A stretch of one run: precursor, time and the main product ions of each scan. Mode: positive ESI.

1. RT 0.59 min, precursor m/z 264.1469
STRONG (above 20% of base peak): 200.1286, 246.1340
WEAK (below 20%): 86.1027, 87.0304, 107.0846, 128.1066, 130.0463, 132.1091, 164.0792, 172.0668, 175.0862, 182.1221, 201.1309, 218.1472, 228.1222, 247.1238, 257.9305, 264.1432

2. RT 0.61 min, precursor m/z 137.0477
STRONG (above 20% of base peak): 137.0463
WEAK (below 20%): 82.0369, 94.0635, 114.0132, 119.0267, 121.0594

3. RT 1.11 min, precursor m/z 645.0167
STRONG (above 20% of base peak): 200.9455, 346.7360, 348.8271, 351.3756, 359.8438, 422.0098, 435.0292, 475.8189, 485.9646, 490.0153, 493.5489, 524.8861, 529.8747, 534.3780, 600.0914, 645.0186

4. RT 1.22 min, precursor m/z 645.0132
STRONG (above 20% of base peak): 133.0997, 218.0876, 245.9576, 350.7763, 446.8409, 464.1531, 522.9868, 562.2461, 600.7065, 645.0184
WEAK (below 20%): 388.9793, 414.7965, 426.9258, 559.0202

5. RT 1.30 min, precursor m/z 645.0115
STRONG (above 20% of base peak): 230.9452, 287.9717, 343.0412, 454.0809, 488.7855, 498.0633, 509.2040, 523.6965, 524.8873, 570.9850, 581.7546, 645.0107
WEAK (below 20%): 497.9107, 529.5173, 573.9773

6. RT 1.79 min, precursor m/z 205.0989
STRONG (above 20% of base peak): 188.0702
WEAK (below 20%): 110.1006, 121.0217, 128.9641, 132.0821, 144.0791, 146.0608, 146.9640, 151.0281, 158.0083, 159.0860, 160.0747, 169.1162, 183.0874, 186.1149, 187.0728, 189.0643

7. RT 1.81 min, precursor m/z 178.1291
STRONG (above 20% of base peak): 90.9472, 91.0531, 119.0482, 146.9612, 151.0969
WEAK (below 20%): 118.9203, 120.0513, 133.0104, 154.9398, 155.9758, 159.9435

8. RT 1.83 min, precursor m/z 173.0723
STRONG (above 20% of base peak): 77.0040, 79.0187, 84.9536, 110.1037, 118.0874, 132.0058, 144.9601, 148.9782, 152.0417, 153.9991, 159.0325

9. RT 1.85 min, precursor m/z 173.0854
STRONG (above 20% of base peak): 100.0699, 117.0207, 126.0961, 132.0344, 149.9409, 150.0208, 151.9397, 155.0464, 156.0735, 161.0692

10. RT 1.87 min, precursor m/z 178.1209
STRONG (above 20% of base peak): 119.0472, 178.1228
WEAK (below 20%): 84.0526, 84.9570, 89.0581, 91.0505, 120.0520, 131.0003, 131.9689, 138.9847, 139.9896, 143.9744, 146.9606, 158.0136, 176.0580

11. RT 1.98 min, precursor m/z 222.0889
STRONG (above 20% of base peak): 134.0605, 222.0883
WEAK (below 20%): 87.0417, 126.0702, 126.0992, 135.0466, 137.0065, 137.0463, 159.9711, 163.0753, 169.0403, 171.0089, 172.9914, 182.8853, 200.1023, 209.0121, 209.0364, 214.9378

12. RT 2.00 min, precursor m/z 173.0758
STRONG (above 20% of base peak): 173.0780
WEAK (below 20%): 86.0976, 104.9985, 113.0339, 119.0002, 122.0167, 127.0298, 131.9982, 142.0423, 143.9281, 150.0175, 150.0453, 151.9620, 154.9694, 154.9989, 161.0547, 168.9664

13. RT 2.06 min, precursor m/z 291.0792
STRONG (above 20% of base peak): 177.0394, 289.0917, 291.0818
WEAK (below 20%): 80.0604, 109.0286, 120.0785, 120.9965, 147.0453, 151.0775, 197.0854, 203.0602, 219.0818, 221.0699, 229.1102, 231.0845, 265.0798, 265.1012, 289.0561

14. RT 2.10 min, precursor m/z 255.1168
STRONG (above 20% of base peak): 133.0869, 239.1509
WEAK (below 20%): 89.0600, 103.0361, 113.0587, 127.0744, 131.0667, 158.1167, 177.1257, 181.1664, 186.8545, 191.1083, 201.0440, 205.0649, 228.0329, 240.1537, 244.0569, 245.9752

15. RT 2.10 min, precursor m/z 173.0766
STRONG (above 20% of base peak): 173.0779
WEAK (below 20%): 77.0053, 90.8985, 119.9482, 120.9801, 128.9898, 139.1114, 140.9492, 146.0521, 148.9782, 150.0175, 163.1150, 170.0501

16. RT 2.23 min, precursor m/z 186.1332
STRONG (above 20% of base peak): 145.1027, 163.1141, 181.1274, 186.1309
WEAK (below 20%): 75.0273, 77.0042, 113.0612, 117.0743, 121.1020, 127.0919, 128.9503, 135.9412, 141.0921, 150.0966, 152.0666, 163.9450, 167.1108, 181.9506

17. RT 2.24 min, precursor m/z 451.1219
STRONG (above 20% of base peak): 451.1177
WEAK (below 20%): 90.0551, 166.0491, 191.0283, 207.0219, 224.1037, 251.0682, 256.0896, 258.0299, 278.1633, 284.1158, 316.9946, 324.0642, 328.2211, 369.1733, 413.2456, 424.7776, 430.1237

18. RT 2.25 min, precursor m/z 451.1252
STRONG (above 20% of base peak): 451.1200
WEAK (below 20%): 113.0556, 119.0855, 178.0267, 209.0835, 217.9948, 222.0740, 231.0441, 251.1306, 267.1268, 312.1050, 331.1742, 368.6801, 371.1567, 417.1602, 430.2299, 449.1415, 449.1730

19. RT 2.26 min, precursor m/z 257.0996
STRONG (above 20% of base peak): 257.0995
WEAK (below 20%): 77.0054, 93.0683, 119.0472, 137.0725, 140.0707, 157.1041, 164.1206, 165.0624, 185.1328, 194.0875, 225.1516, 228.1859, 239.0952, 240.1171, 241.1327, 252.0617, 255.1176

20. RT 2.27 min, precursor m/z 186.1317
STRONG (above 20% of base peak): 145.1068, 149.0978, 163.1158
WEAK (below 20%): 77.0031, 81.0310, 94.0349, 113.0249, 115.9434, 135.0836, 143.0898, 153.9522, 163.9439, 164.1128, 167.1076, 168.0992, 181.1094, 181.1271, 181.9471

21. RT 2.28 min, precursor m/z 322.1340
STRONG (above 20% of base peak): 320.1376, 322.1385
WEAK (below 20%): 95.0825, 97.0631, 99.0856, 145.0205, 161.0665, 194.9664, 202.0497, 207.1671, 217.0804, 248.0359, 262.1285, 263.1317, 299.1172, 301.0538, 303.0845, 315.1309

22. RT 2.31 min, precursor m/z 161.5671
STRONG (above 20% of base peak): 97.0459, 97.9877, 109.0168, 116.0328, 117.0373, 118.0671, 119.0419, 126.0437, 127.1129, 130.0457, 137.0092, 139.0517, 139.1452, 143.0668, 145.0197, 147.0736, 149.0620, 151.0519

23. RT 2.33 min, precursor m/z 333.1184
STRONG (above 20% of base peak): 333.1170
WEAK (below 20%): 131.0541, 140.9928, 191.1031, 195.0604, 201.0552, 221.1207, 233.0297, 243.0877, 261.0656, 263.0110, 265.0814, 275.1108, 278.0947, 307.1243, 315.1852, 331.1054, 331.1970

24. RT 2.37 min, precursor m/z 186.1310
STRONG (above 20% of base peak): 163.1148, 181.1255, 186.1313
WEAK (below 20%): 95.0463, 107.0522, 107.9502, 125.0379, 127.0766, 127.0926, 131.0847, 131.9653, 145.1048, 146.9655, 153.9574, 164.1160, 167.1092, 181.9384, 181.9489

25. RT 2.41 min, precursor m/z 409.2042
STRONG (above 20% of base peak): 409.2080
WEAK (below 20%): 122.0880, 136.9839, 161.0668, 197.0952, 206.0706, 229.1185, 240.0227, 253.1419, 256.0993, 308.1304, 311.0704, 314.1441, 320.1258, 342.7751, 353.9120, 391.1976, 392.1981

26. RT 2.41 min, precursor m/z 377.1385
STRONG (above 20% of base peak): 377.1411
WEAK (below 20%): 101.0574, 107.0444, 111.0421, 158.1129, 202.1063, 210.1324, 217.0853, 222.0880, 223.1018, 227.2001, 232.0796, 237.1540, 248.0134, 264.0663, 340.0640, 355.1413, 359.1705

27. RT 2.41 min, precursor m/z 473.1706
STRONG (above 20% of base peak): 393.2125, 394.2173
WEAK (below 20%): 136.0851, 144.9632, 167.1086, 199.0056, 225.1156, 229.1532, 241.0850, 247.1084, 255.1018, 256.0970, 263.1664, 319.0276, 351.1365, 388.2618, 395.2228, 396.1856

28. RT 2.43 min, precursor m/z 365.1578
STRONG (above 20% of base peak): 363.1636, 365.1580
WEAK (below 20%): 182.0834, 193.0856, 219.0189, 231.1061, 263.0902, 283.0912, 287.1507

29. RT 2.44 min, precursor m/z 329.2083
STRONG (above 20% of base peak): 89.0592, 133.0858, 177.1124, 327.2021
WEAK (below 20%): 87.0432, 90.0635, 107.0690, 134.0891, 135.0916, 178.1170, 221.1388, 239.1493, 283.1748, 284.1778, 329.2093

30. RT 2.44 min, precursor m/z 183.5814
STRONG (above 20% of base peak): 139.0514, 161.0657
WEAK (below 20%): 79.0525, 95.0824, 97.0663, 97.9881, 107.0495, 113.0373, 126.0456, 141.0582, 145.0161, 148.0589, 152.0585, 163.0258, 163.0626, 165.0909, 167.1048, 181.0403

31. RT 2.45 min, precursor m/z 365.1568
STRONG (above 20% of base peak): 363.1629, 365.1572
WEAK (below 20%): 305.1595

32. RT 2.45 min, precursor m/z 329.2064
STRONG (above 20% of base peak): 89.0591, 133.0858, 177.1122, 327.2025
WEAK (below 20%): 90.0625, 107.0698, 131.0695, 134.0887, 178.1173, 221.1376, 239.1495, 283.1748, 329.2047

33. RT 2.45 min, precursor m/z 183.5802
STRONG (above 20% of base peak): 126.0447, 139.0526, 161.0656, 163.0285
WEAK (below 20%): 79.0513, 95.0315, 105.0335, 131.0845, 139.9633, 145.0163, 148.0567, 149.1024, 151.0019, 160.0711, 162.8018, 163.0590, 163.1165, 181.0379

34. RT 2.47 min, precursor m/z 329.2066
STRONG (above 20% of base peak): 89.0585, 133.0856, 177.1123, 327.2009
WEAK (below 20%): 90.0620, 107.0688, 134.0903, 178.1157, 195.1207, 205.1068, 221.1376, 239.1505, 283.1770, 311.1717, 329.2094

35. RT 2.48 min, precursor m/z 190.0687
STRONG (above 20% of base peak): 161.0638, 190.0686
WEAK (below 20%): 77.0086, 95.0163, 116.9622, 132.0587, 132.9630, 135.0486, 139.0565, 144.9584, 148.0573, 156.0385, 157.1179, 162.0483, 166.0532, 168.0506, 170.0906, 171.0300

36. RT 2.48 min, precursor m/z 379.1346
STRONG (above 20% of base peak): 377.1425, 379.1381
WEAK (below 20%): 107.0497, 111.0415, 123.0846, 180.0846, 181.9893, 183.9512, 195.1204, 207.0999, 212.0584, 245.1065, 255.2397, 261.1337, 293.1487, 298.1021, 319.1341, 321.1738

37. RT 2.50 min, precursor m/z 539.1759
STRONG (above 20% of base peak): 539.1763
WEAK (below 20%): 133.0821, 167.0521, 187.0409, 205.1213, 222.9694, 227.0372, 246.0741, 265.1090, 267.1279, 281.0646, 283.0988, 292.1165, 301.9971, 419.2287, 420.6722, 459.2148, 537.1703

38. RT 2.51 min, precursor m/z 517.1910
STRONG (above 20% of base peak): 437.2343
WEAK (below 20%): 155.0392, 201.9486, 251.0915, 264.9052, 269.0317, 269.1304, 283.1084, 285.1029, 285.1299, 285.1540, 340.7234, 398.7142, 424.1270, 438.2401, 439.2279, 462.5601, 468.8469

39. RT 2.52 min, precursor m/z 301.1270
STRONG (above 20% of base peak): 301.1270
WEAK (below 20%): 91.0522, 97.0999, 123.0835, 153.0922, 164.9536, 172.0537, 175.0950, 181.0820, 182.0593, 194.9381, 196.9602, 212.9540, 229.0497, 238.9657, 263.1314, 263.1551, 299.1162

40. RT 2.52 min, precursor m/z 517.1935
STRONG (above 20% of base peak): 437.2336
WEAK (below 20%): 83.0842, 116.0720, 210.0848, 240.1238, 243.0627, 252.9352, 270.7991, 305.0513, 308.0198, 322.1510, 346.0696, 352.2075, 356.0854, 408.1252, 438.2363, 439.2416, 515.2287

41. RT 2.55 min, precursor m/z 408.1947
STRONG (above 20% of base peak): 408.1923
WEAK (below 20%): 120.0811, 149.0305, 149.1286, 176.9972, 239.1385, 251.0871, 251.1797, 272.8174, 275.1084, 283.0783, 286.0988, 290.0161, 331.1726, 339.0392, 363.1728, 393.1907, 399.1803

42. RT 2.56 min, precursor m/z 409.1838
STRONG (above 20% of base peak): 407.1880, 409.1841
WEAK (below 20%): 407.1024

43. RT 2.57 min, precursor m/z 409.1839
STRONG (above 20% of base peak): 407.1889, 409.1847
WEAK (below 20%): 393.0868

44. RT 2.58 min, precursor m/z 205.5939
STRONG (above 20% of base peak): 161.0649, 183.0778
WEAK (below 20%): 120.9817, 125.0377, 126.0454, 139.0512, 145.0206, 146.0675, 148.0567, 151.0378, 161.0376, 163.0260, 164.0305, 179.0166, 181.0351, 184.0762, 189.0444, 196.0952

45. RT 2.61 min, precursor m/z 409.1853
STRONG (above 20% of base peak): 407.1893
WEAK (below 20%): 349.1829, 409.1883

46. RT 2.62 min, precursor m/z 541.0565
STRONG (above 20% of base peak): 156.0123, 271.0325
WEAK (below 20%): 157.0146, 158.0055, 272.0353, 273.0253

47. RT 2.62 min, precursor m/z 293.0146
STRONG (above 20% of base peak): 293.0163
WEAK (below 20%): 92.0460, 102.0902, 123.1161, 149.0106, 151.0464, 158.0072, 161.1381, 163.0763, 185.0947, 205.0401, 212.0180, 224.9717, 259.1071, 260.0312, 263.1382, 291.1128, 291.1752

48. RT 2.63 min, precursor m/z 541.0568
STRONG (above 20% of base peak): 156.0110, 271.0326
WEAK (below 20%): 92.0493, 108.0425, 116.0280, 133.0865, 157.0134, 158.0087, 267.1195, 269.1339, 272.0317, 272.0965, 273.0319, 281.1345, 293.0140, 459.2837

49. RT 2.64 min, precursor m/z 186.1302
STRONG (above 20% of base peak): 127.0935, 163.1158, 181.1259, 186.1290
WEAK (below 20%): 75.0249, 79.0194, 81.0315, 85.0625, 93.0352, 107.0526, 119.9544, 121.1011, 127.0389, 139.0773, 145.1026, 163.9386, 164.1187, 167.1079

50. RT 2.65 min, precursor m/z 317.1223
STRONG (above 20% of base peak): 317.1178
WEAK (below 20%): 81.0311, 158.1175, 170.0679, 173.0551, 202.0866, 226.9868, 227.1972, 238.0828, 245.1136, 247.1710, 251.1295, 253.1314, 263.1303, 264.1262, 281.1385, 283.1497, 297.0304

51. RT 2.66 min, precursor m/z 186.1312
STRONG (above 20% of base peak): 163.1143, 181.1252
WEAK (below 20%): 75.0249, 79.0184, 93.0357, 107.0530, 125.0973, 127.0930, 128.9468, 135.0879, 142.0275, 145.1034, 149.0985, 164.1157, 167.1079, 167.1425, 182.1227, 186.1284

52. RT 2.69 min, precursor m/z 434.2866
STRONG (above 20% of base peak): 89.0590, 133.0858, 177.1127, 415.2544, 416.2583, 432.2807
WEAK (below 20%): 134.0892, 178.1165, 221.1384, 265.1653, 327.2019, 371.2283, 417.2588

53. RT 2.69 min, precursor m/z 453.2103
STRONG (above 20% of base peak): 451.2149, 453.2108
WEAK (below 20%): 87.0429, 251.0842, 407.1932, 450.2164

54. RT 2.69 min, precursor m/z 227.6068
STRONG (above 20% of base peak): 161.0648, 163.0297, 183.0793, 205.0924, 207.0542
WEAK (below 20%): 119.0026, 124.9922, 142.9695, 143.0010, 145.0158, 146.0644, 152.0593, 163.1076, 169.0839, 181.0384, 186.9644, 189.0450, 225.0659

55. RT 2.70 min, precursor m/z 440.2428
STRONG (above 20% of base peak): 437.2362, 438.2398
WEAK (below 20%): 440.2449

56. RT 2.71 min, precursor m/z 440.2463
STRONG (above 20% of base peak): 437.2365, 438.2399
WEAK (below 20%): 440.2447

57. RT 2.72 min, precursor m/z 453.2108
STRONG (above 20% of base peak): 451.2151
WEAK (below 20%): 393.2120, 394.2142, 453.2153

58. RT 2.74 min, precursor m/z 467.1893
STRONG (above 20% of base peak): 465.1950, 467.1830
WEAK (below 20%): 121.1038, 189.0430, 192.0911, 202.9587, 217.0789, 222.0131, 246.0769, 265.1031, 267.1164, 277.0383, 299.1407, 305.1314, 323.0781, 337.0736, 381.2260, 407.1887

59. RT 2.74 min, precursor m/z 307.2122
STRONG (above 20% of base peak): 137.0062, 153.0005, 155.0185, 171.0137, 223.1157, 239.1122, 307.2107
WEAK (below 20%): 109.0601, 119.0867, 121.0118, 145.0984, 155.0554, 181.0109, 194.0852, 217.0849, 221.1107, 237.0741, 305.1410

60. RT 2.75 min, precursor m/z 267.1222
STRONG (above 20% of base peak): 267.1216
WEAK (below 20%): 76.0207, 89.0461, 113.0596, 124.0753, 135.1171, 150.0621, 155.0673, 158.0235, 168.0679, 195.0574, 208.8839, 218.9409, 227.0950, 233.1550, 245.0979, 251.2039, 261.0813

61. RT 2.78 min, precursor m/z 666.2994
STRONG (above 20% of base peak): 569.3176, 570.3172
WEAK (below 20%): 233.0699, 277.0941, 279.0976, 280.1022, 283.1417, 290.0175, 296.1075, 307.0950, 361.0556, 396.2016, 419.2328, 468.4069, 480.0732, 551.2957, 571.3191, 649.0817

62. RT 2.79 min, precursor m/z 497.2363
STRONG (above 20% of base peak): 495.2414, 497.2360
WEAK (below 20%): 253.1393, 282.1432, 301.1037, 389.2011, 451.2165

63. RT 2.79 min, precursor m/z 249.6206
STRONG (above 20% of base peak): 145.0168, 163.0278, 183.0757, 205.0918, 207.0566, 227.1036, 233.0727
WEAK (below 20%): 130.0481, 161.0147, 161.0671, 174.0726, 181.0372, 189.0460, 196.0851, 208.0523, 215.1219, 219.0817, 225.0638

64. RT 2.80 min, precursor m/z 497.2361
STRONG (above 20% of base peak): 495.2414, 497.2375
WEAK (below 20%): 437.2368

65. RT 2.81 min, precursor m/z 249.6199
STRONG (above 20% of base peak): 161.0675, 181.0410, 183.0780, 205.0914, 207.0548, 227.1064, 233.0674
WEAK (below 20%): 129.0598, 133.1289, 139.0525, 145.0145, 163.0313, 174.0733, 178.7908, 182.0751, 189.0443, 218.1003, 225.0645

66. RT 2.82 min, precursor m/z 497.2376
STRONG (above 20% of base peak): 495.2411, 497.2362
WEAK (below 20%): 437.2355

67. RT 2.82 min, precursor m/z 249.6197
STRONG (above 20% of base peak): 139.0551, 145.0137, 161.0654, 163.0273, 170.0755, 183.0776, 189.0425, 205.0916, 207.0545, 225.0664, 227.1044, 233.0696
WEAK (below 20%): 89.0636, 160.0556, 195.0362, 196.0847, 208.0592, 233.0164

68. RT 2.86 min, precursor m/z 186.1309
STRONG (above 20% of base peak): 145.1031, 163.1155, 181.1255
WEAK (below 20%): 75.0248, 77.0038, 79.0180, 93.0356, 95.0156, 95.0495, 107.0500, 127.0931, 149.1340, 162.0618, 167.1070, 169.1275, 174.0699, 182.1256, 186.1272

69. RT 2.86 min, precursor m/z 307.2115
STRONG (above 20% of base peak): 121.0145, 153.0037, 155.0169, 171.0146, 223.1224, 307.2111
WEAK (below 20%): 111.0774, 137.0087, 139.0240, 147.1179, 173.0256, 205.1053, 224.1210, 239.1108, 284.7942, 289.0852, 289.2076, 291.0374

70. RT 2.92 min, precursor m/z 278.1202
STRONG (above 20% of base peak): 278.1203
WEAK (below 20%): 109.0616, 127.0774, 129.0545, 137.0367, 139.0564, 151.0729, 160.0518, 167.0719, 171.1379, 174.0725, 177.0556, 183.0771, 205.0877, 211.0393, 217.0661, 239.0653, 240.1170

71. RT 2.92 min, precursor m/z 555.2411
STRONG (above 20% of base peak): 553.2493, 555.2402
WEAK (below 20%): 126.0936, 190.0556, 213.0866, 251.0414, 285.1120, 309.1685, 311.1139, 319.6905, 356.1971, 377.1654, 411.0876, 419.2356, 437.2333, 452.2063, 495.2451, 513.1868

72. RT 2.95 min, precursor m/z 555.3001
STRONG (above 20% of base peak): 553.2502, 555.3029
WEAK (below 20%): 79.0552, 89.0594, 152.0744, 189.0864, 253.0441, 253.1028, 256.8985, 258.9671, 297.1766, 329.1563, 334.3177, 437.2565, 495.2437, 496.2483, 499.1531, 535.2247

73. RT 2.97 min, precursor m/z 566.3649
STRONG (above 20% of base peak): 89.0590, 133.0859, 547.3323, 564.3587
WEAK (below 20%): 87.0433, 177.1124, 221.1390, 265.1657, 548.3354, 549.3386, 566.3635

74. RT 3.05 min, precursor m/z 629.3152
STRONG (above 20% of base peak): 627.3183, 629.3150
WEAK (below 20%): 275.1083, 569.3206

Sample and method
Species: Homo sapiens
Instrument: maXis
Study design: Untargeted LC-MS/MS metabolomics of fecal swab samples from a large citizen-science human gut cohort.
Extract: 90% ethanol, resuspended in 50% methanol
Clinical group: healthy
Material: feces
Data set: AmericanGut3K dataset
Tags: Fecal
MassIVE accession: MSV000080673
